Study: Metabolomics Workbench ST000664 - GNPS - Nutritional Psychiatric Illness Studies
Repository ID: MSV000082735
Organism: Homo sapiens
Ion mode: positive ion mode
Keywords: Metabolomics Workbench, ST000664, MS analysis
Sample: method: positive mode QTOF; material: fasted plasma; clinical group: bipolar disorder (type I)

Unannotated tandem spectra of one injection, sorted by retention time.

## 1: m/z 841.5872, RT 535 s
peak_mz:
217.0177 647.5536 841.5837
Relative intensity:
58 100 71

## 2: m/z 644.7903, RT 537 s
peak_mz:
341.3047 342.3084 343.3116 607.5662 608.5682 609.5682 610.6093 610.9756 611.1884 611.5638 627.5812
Relative intensity:
15 25 19 10 8 100 2 2 7 2 5

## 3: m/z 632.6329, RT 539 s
peak_mz:
252.2681 264.2688 282.2794 368.3884 602.6208 614.6219 630.6091 632.6301
Relative intensity:
7 57 11 2 4 15 1 100

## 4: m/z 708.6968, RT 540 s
peak_mz:
59.0629 264.2681 409.3297 411.3462 435.3470 437.3585 521.4532 575.5011 603.5334 609.6381 632.6331 650.6434 706.4205 708.6922
Relative intensity:
20 2 16 8 8 1 1 7 9 1 7 2 1 100

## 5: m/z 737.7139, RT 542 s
peak_mz:
59.0630 179.0001 264.2685 282.2820 579.5300 614.6225 632.6337 638.6436 650.6437 702.5812 720.5106 720.5304 720.5657 737.7094
Relative intensity:
12 6 22 6 20 7 100 4 36 30 12 5 4 17

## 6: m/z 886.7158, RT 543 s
peak_mz:
184.0748 195.0351 237.0840 253.0895 575.4973 589.4803 599.5000 647.5468 692.7002 706.7029 724.7214 851.7170 868.7401 869.7217
Relative intensity:
10 49 50 100 13 58 21 10 20 51 76 29 16 21

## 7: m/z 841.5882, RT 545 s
peak_mz:
184.0730 217.0178 647.5566 783.5716 814.4086 841.5891
Relative intensity:
3 48 81 4 2 100

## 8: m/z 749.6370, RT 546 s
peak_mz:
59.0634 184.0764 195.0348 264.2645 323.2309 370.3549 632.6138 632.6371 632.6554 647.5356 649.7066 650.6509 667.5954 749.6331
Relative intensity:
11 3 5 7 4 3 8 7 9 9 4 33 7 100

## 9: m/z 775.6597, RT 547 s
peak_mz:
59.0622 184.0724 195.0427 262.2556 445.1976 463.2149 658.6534 677.5453 715.4219 715.4556 716.4445 733.5178 758.6337 773.1690
Relative intensity:
27 9 6 6 23 4 31 6 7 100 8 6 5 3

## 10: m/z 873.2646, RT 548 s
peak_mz:
59.0628 184.0736 195.0342 574.4919 575.4857 575.5129 576.4947 599.4996 600.5051 647.5738 813.4694 855.7097 870.8846 873.2643
Relative intensity:
8 12 5 4 5 8 4 12 5 4 4 3 4 100

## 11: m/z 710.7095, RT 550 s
peak_mz:
59.0620 411.3523 439.3783 465.3911 465.4113 467.4087 493.4233 521.4487 623.6443 647.6572 652.6533 675.6218 686.6553 710.7104
Relative intensity:
13 5 5 2 2 3 21 9 3 4 3 5 5 100

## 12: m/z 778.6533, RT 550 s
peak_mz:
221.0474 237.0430 461.2918 473.3290 491.3391 547.4695 549.4828 575.5013 577.5189 725.6035 743.6188 761.6042 761.6358 778.6507
Relative intensity:
9 3 4 13 5 13 6 3 17 3 45 2 7 100

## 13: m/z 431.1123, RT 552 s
peak_mz:
116.9679 134.9787 195.0360 237.0824 431.1107
Relative intensity:
18 3 76 100 9

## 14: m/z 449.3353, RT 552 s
peak_mz:
59.0620 59.0689 116.9627 116.9678 195.0373 195.9546 196.0366 197.0348 197.0416 253.0891 254.0908 255.0948 387.0954 407.9715
Relative intensity:
100 20 5 8 51 10 7 7 25 8 6 36 33 5

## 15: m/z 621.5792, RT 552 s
peak_mz:
89.0625 195.0404 252.2644 253.2598 267.2716 395.8831 427.0258 522.5449 526.2097 526.2260 565.2569 603.6246 603.6544 621.5759
Relative intensity:
3 2 4 3 2 2 4 2 4 3 2 18 3 100

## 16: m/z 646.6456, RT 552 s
peak_mz:
217.0179 250.2499 252.2708 259.0670 264.2688 282.2790 370.3539 382.4090 453.1012 611.5759 628.6377 628.6656 629.6083 646.6439
Relative intensity:
3 2 3 4 27 7 1 3 4 10 4 2 2 100

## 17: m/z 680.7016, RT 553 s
peak_mz:
59.0621 367.3356 369.3532 427.0091 439.2065 495.2647 551.3262 603.0248 607.3914 621.0279 645.5770 663.4482 680.6991
Relative intensity:
4 7 15 3 3 20 23 3 31 7 4 100 28

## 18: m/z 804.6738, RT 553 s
peak_mz:
184.0802 493.4190 519.4362 521.4528 523.4599 573.4876 575.5012 577.5288 601.5119 603.5300 621.4766 745.4698 786.7562 787.6384
Relative intensity:
7 19 6 9 5 100 50 6 17 27 19 30 7 9

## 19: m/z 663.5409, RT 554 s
peak_mz:
161.1305 277.2060 295.2354 369.3464 439.1982 439.2219 469.3069 495.2609 551.3231 551.3491 551.3686 607.3805 607.4286 663.5353
Relative intensity:
1 2 3 29 3 3 4 20 8 3 3 12 1 100

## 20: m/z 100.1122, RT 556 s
peak_mz:
53.0428 55.0570 59.0620 83.0872 100.1139
Relative intensity:
4 100 2 76 54

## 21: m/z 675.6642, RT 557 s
peak_mz:
281.2837 360.3509 638.5793 640.6240 641.6925 641.7222 641.9257 642.0661 642.2842 642.4808 642.6707 642.8860 658.6371 675.6574
Relative intensity:
3 43 5 100 8 2 3 8 16 12 8 3 7 8

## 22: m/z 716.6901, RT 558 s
peak_mz:
59.0630 699.5897 716.6904
Relative intensity:
41 1 100

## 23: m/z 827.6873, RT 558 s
peak_mz:
59.0627 184.0723 341.2994 526.4171 538.5054 551.5229 577.5109 580.5331 681.6805 750.6371 767.5728 767.5867 769.6022 827.6897
Relative intensity:
6 8 2 9 4 5 2 6 2 4 5 6 11 100

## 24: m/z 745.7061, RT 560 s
peak_mz:
70.0663 88.0771 184.0693 195.0383 685.6266 687.5679 743.3192 745.7035
Relative intensity:
1 28 3 1 2 1 1 100

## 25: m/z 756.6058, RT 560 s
peak_mz:
100.1140 337.2413 355.2538 397.2938 416.3002 524.4701 525.4832 633.5338 636.5190 696.5786 696.6302 739.5953 754.1912 756.6035
Relative intensity:
1 25 3 1 2 3 2 1 1 41 1 1 1 100

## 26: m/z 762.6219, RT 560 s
peak_mz:
184.0740 343.2575 463.3773 465.3916 491.4092 519.4391 545.4579 573.4880 575.5028 601.5172 680.6198 702.5897 745.6355
Relative intensity:
3 2 11 25 14 6 8 11 3 9 100 6 4

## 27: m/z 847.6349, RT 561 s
peak_mz:
59.0632 116.9679 195.0358 680.6201 787.5931 847.6412
Relative intensity:
2 5 100 4 2 52

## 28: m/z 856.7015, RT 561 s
peak_mz:
184.0731 339.2876 535.4338 545.4529 547.4647 597.4907 599.4991 625.5166 627.5347 761.5054 773.5507 791.5527 839.6696 856.7002
Relative intensity:
2 4 8 7 3 6 10 55 3 4 2 4 7 100

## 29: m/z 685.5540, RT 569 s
peak_mz:
317.2084 341.3051 342.3086 370.3499 383.3507 384.3536 649.6120 650.6132 685.5485
Relative intensity:
9 4 3 3 4 5 3 100 96

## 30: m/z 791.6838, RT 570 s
peak_mz:
59.0617 184.0693 491.4180 492.4087 494.4019 519.4244 547.4604 549.4990 577.5202 604.5272 606.5516 648.5782 733.5690 791.6768
Relative intensity:
5 5 4 6 5 3 3 4 3 3 5 3 4 100

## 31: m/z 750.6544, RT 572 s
peak_mz:
451.3831 453.3953 463.3729 477.3889 479.4086 493.4216 505.4337 507.4398 521.4512 549.4848 563.5101 575.4867 577.5179 750.6516
Relative intensity:
8 5 2 14 11 3 3 3 6 47 3 2 9 100

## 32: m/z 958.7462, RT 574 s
peak_mz:
59.0645 237.0813 597.4811 623.4773 637.4761 647.4969 649.5059 649.5276 671.4991 673.5077 821.4658 940.7192 941.7122 941.7405
Relative intensity:
9 10 10 14 31 100 28 33 42 19 21 12 18 21

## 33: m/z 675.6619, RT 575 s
peak_mz:
360.3530 640.6268 675.6702
Relative intensity:
16 100 5

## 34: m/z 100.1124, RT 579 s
peak_mz:
53.0399 55.0575 83.0878 100.1141
Relative intensity:
3 100 74 56

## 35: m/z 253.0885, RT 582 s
peak_mz:
59.0629 88.9369 114.9516 116.9687 134.9791 152.9896 195.0368 253.0898
Relative intensity:
39 3 3 73 6 3 100 14

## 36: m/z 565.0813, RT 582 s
peak_mz:
116.9695 195.0358 268.9462 310.9979 329.0084 353.0394 371.0558 565.0848
Relative intensity:
4 30 4 4 14 4 100 7

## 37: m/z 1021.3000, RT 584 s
peak_mz:
59.0626 59.0788 599.5117 601.4991 879.6750 977.5426 1002.8859 1021.3134
Relative intensity:
13 3 47 16 6 6 17 100

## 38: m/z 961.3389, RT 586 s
peak_mz:
59.0629 601.5321 615.5117 647.4924 649.5182 650.4909 650.5225 651.5298 901.6401 926.7822 943.7183 943.8050 944.7415 961.3524
Relative intensity:
38 10 20 20 100 51 30 30 36 12 12 37 37 86

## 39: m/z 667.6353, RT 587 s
peak_mz:
59.0625 161.1367 175.1425 195.0326 237.0857 273.2727 367.3551 368.3378 369.3523 370.3559 372.6624 586.9186 650.5295 667.6291
Relative intensity:
32 16 5 11 7 6 35 32 59 76 9 9 9 100

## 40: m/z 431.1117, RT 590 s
peak_mz:
116.9679 134.9776 195.0361 237.0828 431.1166
Relative intensity:
18 3 77 100 5

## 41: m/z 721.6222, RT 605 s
peak_mz:
59.0635 124.9401 288.2317 369.3394 369.3537 418.3712 451.2260 527.3140 565.4588 621.4731 639.5172 675.5671 704.6218 721.6177
Relative intensity:
11 2 2 2 4 2 3 2 5 4 2 2 5 100

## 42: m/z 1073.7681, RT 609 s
peak_mz:
116.9693 195.0355 879.7335 890.8412 1073.7656
Relative intensity:
6 100 3 2 97

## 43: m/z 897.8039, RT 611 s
peak_mz:
550.4878 575.5009 576.5045 597.4849 598.4890 599.5022 600.5042 601.5166 602.5198 623.5004 624.5048 625.5164 626.5188 880.7439
Relative intensity:
11 64 100 24 48 27 55 25 47 13 29 14 31 79

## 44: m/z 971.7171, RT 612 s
peak_mz:
195.0351 339.2871 623.5026 624.5046 625.5151 626.5214 649.5214 650.5204 672.5023 697.5250 698.5164 954.7231 954.7622 971.7068
Relative intensity:
100 11 30 60 56 89 25 47 15 9 14 9 27 47

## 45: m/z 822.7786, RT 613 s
peak_mz:
522.4597 523.4660 524.4742 525.4777 547.4713 548.4750 549.4786 550.4906 551.4933 575.5007 576.5056 577.5093 578.5200 579.5236
Relative intensity:
30 50 62 60 26 80 100 31 36 16 57 79 18 22

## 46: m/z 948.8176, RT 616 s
peak_mz:
313.2580 339.2877 575.4994 599.5016 601.5162 623.5014 625.5134 626.5196 627.5303 649.5162 651.5322 653.5486 675.5291 931.7688
Relative intensity:
11 11 25 24 72 9 42 20 69 63 72 15 29 100

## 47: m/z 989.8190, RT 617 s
peak_mz:
59.0626 877.7591 904.7342 929.6862 929.7352 930.6653 953.6903 953.7410 972.6613 986.5821 986.6899 989.8262
Relative intensity:
4 1 16 4 1 2 1 1 1 1 1 100

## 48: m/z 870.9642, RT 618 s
peak_mz:
313.2731 523.4708 547.4716 549.4874 551.5018 571.4684 573.4900 575.5009 577.5174 597.4864 599.5007 603.5285 625.5167 853.7255
Relative intensity:
17 43 8 100 50 17 26 30 12 66 37 24 12 55

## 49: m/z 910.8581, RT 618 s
peak_mz:
264.2667 287.2373 339.2885 563.4983 589.5170 601.5163 611.4998 612.6092 613.5178 623.5019 625.5124 637.5203 892.8430 893.7535
Relative intensity:
8 6 7 10 100 10 26 16 14 13 26 11 88 46

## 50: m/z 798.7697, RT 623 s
peak_mz:
217.0177 411.0455 496.4415 497.4452 523.4714 524.4744 525.4774 551.5020 552.5055 553.5082 580.5356 581.5384 605.0719
Relative intensity:
8 15 5 5 30 96 100 12 44 59 3 5 4

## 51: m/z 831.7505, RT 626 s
peak_mz:
263.2395 341.1736 501.4566 549.4827 549.5123 551.5024 575.4982 577.5185 603.5339 771.5612 813.7110 814.7522 827.7238 831.7401
Relative intensity:
3 3 3 16 4 27 47 21 4 4 4 3 9 100

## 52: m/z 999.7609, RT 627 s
peak_mz:
100.1130 116.9668 195.0358 575.5051 577.5034 614.8906 652.5300 653.5626 654.5488 894.8740 939.7523 957.7622 982.7576 999.7642
Relative intensity:
40 3 100 8 4 4 8 4 5 8 18 5 5 84

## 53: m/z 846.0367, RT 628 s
peak_mz:
252.2741 523.4833 537.4749 537.5106 546.5558 547.4786 551.5073 565.5126 572.5864 573.4775 579.5210 602.5078 828.7507 828.8018
Relative intensity:
45 45 31 93 100 78 64 41 47 35 53 42 28 43

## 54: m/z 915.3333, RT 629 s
peak_mz:
59.0631 609.8665 610.8706 611.8773 612.8833 613.8901 614.8916 912.4008 915.3292
Relative intensity:
2 12 86 90 64 28 4 2 100

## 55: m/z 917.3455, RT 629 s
peak_mz:
610.9047 611.8789 612.8819 613.8887 614.8966 914.3946 917.3389
Relative intensity:
5 26 100 78 18 4 76

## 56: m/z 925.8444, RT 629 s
peak_mz:
287.2366 339.2876 577.5159 578.5208 603.5323 604.5361 623.5012 624.5037 625.5184 626.5204 628.5364 651.5339 652.5361 908.7744
Relative intensity:
9 10 30 48 60 100 9 16 26 52 14 9 20 51

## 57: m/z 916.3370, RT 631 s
peak_mz:
610.8723 611.8775 612.8839 613.8896 614.8921 913.4025 916.3345
Relative intensity:
13 90 84 41 6 2 100

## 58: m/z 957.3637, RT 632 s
peak_mz:
59.0630 83.0840 100.1125 195.0422 601.5110 674.5248 675.5158 939.9030 954.2574 957.3643
Relative intensity:
6 1 5 1 1 1 1 1 1 100

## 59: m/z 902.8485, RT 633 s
peak_mz:
577.5154 578.5215 579.5237 600.5076 601.5139 602.5209 603.5261 604.5365 605.5395 607.5562 628.5370 629.5405 867.7687 885.7785
Relative intensity:
18 34 32 20 47 84 100 61 69 12 35 44 11 65

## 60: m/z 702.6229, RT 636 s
peak_mz:
147.1176 161.1354 189.1628 229.1983 233.2301 247.2434 255.2133 257.2233 259.2394 287.2760 369.3498 381.3474 383.3620 685.5963
Relative intensity:
9 10 11 8 7 17 10 8 9 9 100 78 47 7

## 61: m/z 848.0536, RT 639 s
peak_mz:
549.4934 550.4851 551.5076 573.4869 573.5242 574.4928 574.5966 575.4731 575.5046 576.4850 576.5035 577.5238 602.5128 602.5406
Relative intensity:
71 100 34 46 50 35 18 18 63 18 53 85 18 18

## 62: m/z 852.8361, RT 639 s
peak_mz:
239.2361 550.4888 551.5006 552.5048 553.5078 577.5184 578.5206 579.5233 580.5372 581.5395 606.5521 607.5557 835.7637 850.0514
Relative intensity:
2 6 28 65 65 37 95 100 3 4 2 3 4 4

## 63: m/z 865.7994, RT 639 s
peak_mz:
59.0633 563.5052 565.5179 566.5170 577.5197 578.5196 583.5309 591.5317 592.5350 599.5002 603.5345 609.5454 855.7339 865.7947
Relative intensity:
1 1 7 13 7 15 1 7 17 1 1 1 5 100

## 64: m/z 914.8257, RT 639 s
peak_mz:
264.2685 575.4995 577.5104 591.5323 601.5159 603.5276 605.5478 614.6246 615.5324 617.5493 627.5325 896.8774 897.7859 914.8145
Relative intensity:
6 5 9 6 8 12 5 7 16 10 5 48 5 100

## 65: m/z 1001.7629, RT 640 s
peak_mz:
195.0357 577.5255 603.5294 603.5515 605.5482 614.6305 631.5567 651.5230 653.5546 881.7489 896.8683 941.7435 941.7765 1001.7590
Relative intensity:
100 16 17 9 12 9 15 13 22 13 41 24 20 80

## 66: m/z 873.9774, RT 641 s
peak_mz:
552.5140 573.4838 574.4860 574.5946 575.5073 576.5057 577.5150 578.5161 599.4967 600.5057 601.5231 602.5119 856.7532 856.7880
Relative intensity:
24 24 21 64 71 100 28 28 39 90 15 23 29 15

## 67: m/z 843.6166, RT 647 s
peak_mz:
116.9677 195.0354 843.6176
Relative intensity:
4 100 20

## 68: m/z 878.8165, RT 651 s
peak_mz:
239.2367 265.2522 267.2676 551.5007 577.5129 579.0898 579.5280 603.6107 605.5438 607.1585 607.5503 861.7879 875.9958 878.8074
Relative intensity:
4 6 3 15 88 5 82 3 100 5 6 9 7 56

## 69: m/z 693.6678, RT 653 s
peak_mz:
147.1169 161.1333 369.3521 370.3556
Relative intensity:
2 3 75 100

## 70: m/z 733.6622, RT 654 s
peak_mz:
59.0629 135.1301 137.1324 184.0777 195.0431 409.3751 412.3904 539.3701 674.5712 674.5986 733.6663
Relative intensity:
37 4 1 36 13 2 2 6 17 19 100

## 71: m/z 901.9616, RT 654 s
peak_mz:
578.5237 579.5312 580.5411 600.5118 601.5208 602.5219 602.6213 603.5254 604.5354 628.5281 628.5566 884.7861 884.8419 884.8815
Relative intensity:
10 9 9 12 55 100 67 33 54 11 7 31 7 12

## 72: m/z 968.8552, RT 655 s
peak_mz:
591.5307 619.5490 619.5794 647.6053 669.5833 671.5905 673.5977 883.7233 883.7778 909.7966 910.7866 951.8447 960.8162 968.8555
Relative intensity:
2 2 2 6 5 2 2 2 26 2 14 8 3 100

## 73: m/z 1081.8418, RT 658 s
peak_mz:
116.9662 184.0706 195.0370 369.3482 370.3393 370.3600 371.3529 986.7691 1021.8981 1021.9419 1021.9922 1046.8806 1078.4172 1081.8270
Relative intensity:
2 4 78 22 8 19 9 3 5 4 6 2 4 100

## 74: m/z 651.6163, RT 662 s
peak_mz:
81.0715 161.1319 189.1642 229.1946 243.2119 257.2249 259.2395 273.2563 287.2730 349.3134 363.3262 369.3510 375.3261 649.4977
Relative intensity:
10 3 3 3 6 3 3 3 5 4 56 100 11 3

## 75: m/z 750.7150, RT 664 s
peak_mz:
83.0872 100.1129 161.1325 162.1362 321.2094 322.2143 369.3514 370.3522 381.2201 382.2331 451.3325 609.5262 733.7056 750.7079
Relative intensity:
3 40 3 2 8 4 21 21 8 5 2 2 3 100

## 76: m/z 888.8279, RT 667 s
peak_mz:
565.5547 573.4867 575.5079 577.5176 587.5345 589.5506 591.5669 593.5898 601.5189 603.5331 615.5706 617.5815 643.6008 871.8069
Relative intensity:
21 7 6 5 9 100 98 10 26 19 60 18 7 38

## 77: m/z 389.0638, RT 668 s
peak_mz:
116.9685 134.9785 195.0363 371.0542 389.0644
Relative intensity:
28 4 100 18 5

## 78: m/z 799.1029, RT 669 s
peak_mz:
217.0180 393.0341 411.0466 587.0576 605.0713 799.1025
Relative intensity:
60 4 100 3 38 18

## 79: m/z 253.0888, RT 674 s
peak_mz:
59.0629 88.9375 114.9530 116.9683 134.9781 152.9883 195.0357 253.0887
Relative intensity:
45 3 3 77 6 3 100 11

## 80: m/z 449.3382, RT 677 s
peak_mz:
59.0622 116.9675 165.0172 195.0344 196.0430 197.0397 254.9783 255.0067 255.0912 368.3382 387.0771 388.9867 432.2279 449.3331
Relative intensity:
100 13 13 75 17 19 11 10 26 13 18 16 8 71

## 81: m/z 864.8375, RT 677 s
peak_mz:
521.4573 549.4873 563.5399 565.5519 577.5183 579.5320 591.5675 593.5829 605.5477 619.5981 847.8058 864.8266
Relative intensity:
2 3 14 61 18 4 100 10 3 6 16 73

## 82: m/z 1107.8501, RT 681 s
peak_mz:
217.0170 913.8182 1107.8402
Relative intensity:
7 100 70

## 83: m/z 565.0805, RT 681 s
peak_mz:
116.9687 195.0352 268.9494 310.9948 329.0064 353.0501 371.0544 565.0837
Relative intensity:
3 22 3 5 11 2 100 10

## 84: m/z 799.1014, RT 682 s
peak_mz:
217.0173 393.0344 411.0468 587.0665 605.0722 799.1021
Relative intensity:
62 3 100 4 37 20

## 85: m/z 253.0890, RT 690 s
peak_mz:
59.0628 88.9372 114.9523 116.9682 134.9784 152.9890 195.0362 253.0887
Relative intensity:
44 3 3 77 6 3 100 12

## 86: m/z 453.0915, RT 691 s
peak_mz:
217.0174 259.0636 453.0926
Relative intensity:
29 100 30

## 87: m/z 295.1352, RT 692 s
peak_mz:
116.9680 134.9788 152.9906 195.0362 196.0387 237.0835 295.1361
Relative intensity:
55 6 2 96 4 100 5

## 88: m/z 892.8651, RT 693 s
peak_mz:
549.4962 551.5065 577.5161 591.5717 593.5836 605.5445 619.6010 621.6150 647.6380 827.6543 857.6976 875.8451 892.8600
Relative intensity:
4 2 14 13 66 2 100 13 11 5 2 16 88

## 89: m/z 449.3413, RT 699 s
peak_mz:
59.0631 116.9710 165.0211 195.0360 217.0181 237.0895 238.9988 253.0848 255.1570 272.9748 365.1286 391.0775 404.9778 449.3385
Relative intensity:
57 12 6 40 5 7 15 5 5 6 9 9 9 100

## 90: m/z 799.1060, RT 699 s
peak_mz:
217.0175 393.0376 411.0460 587.0621 605.0689 799.0952
Relative intensity:
55 3 100 5 35 17

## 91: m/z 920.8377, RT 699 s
peak_mz:
257.2248 367.3358 369.3510 535.4741 623.5739 647.5710 649.5859 920.8330
Relative intensity:
2 6 12 2 100 7 5 87
